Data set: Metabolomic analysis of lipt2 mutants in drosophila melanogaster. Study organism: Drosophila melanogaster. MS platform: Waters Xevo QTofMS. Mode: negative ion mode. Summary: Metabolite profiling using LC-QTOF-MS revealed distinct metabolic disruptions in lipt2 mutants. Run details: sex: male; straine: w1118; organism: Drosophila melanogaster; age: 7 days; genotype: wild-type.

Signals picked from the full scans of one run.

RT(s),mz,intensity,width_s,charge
197,266.953,2.0e0,6,-
198,641.003,1.6e1,4,-
198,142.019,7.1e0,5,-
198,94.922,4.1e0,4,-
199,226.995,2.1e1,10,-
199,253.012,1.9e1,6,-
199,254.967,1.5e1,6,-
199,195.050,1.4e1,6,-
199,103.003,1.4e1,6,-
199,219.047,1.2e1,3,-
199,603.058,1.5e1,4,-
199,183.019,4.6e0,6,-
200,173.257,1.3e1,6,-
200,238.998,1.0e1,5,-
200,201.096,6.1e0,3,-
201,174.000,9.7e0,5,-
201,176.819,3.0e0,5,-
201,111.006,3.0e0,4,-
201,206.982,2.8e1,3,-
201,118.921,1.8e1,13,-
201,590.944,1.8e1,5,-
201,153.869,7.1e0,7,-
201,294.153,4.1e0,5,-
201,61.992,4.1e0,6,-
202,228.971,2.9e1,6,-
202,119.034,2.3e1,13,-
202,116.927,2.1e1,11,-
202,170.832,2.0e1,11,-
202,454.906,1.1e1,6,-
203,200.098,3.1e1,8,-
203,87.012,5.1e0,7,-
204,246.933,2.4e1,5,-
204,240.963,6.1e0,4,-
204,162.018,3.0e0,6,-
204,128.955,6.1e0,4,-
205,108.900,2.6e1,4,-
205,112.986,8.1e0,4,-
205,89.021,4.1e0,10,-
206,158.987,1.6e1,4,-
206,172.833,1.2e1,7,-
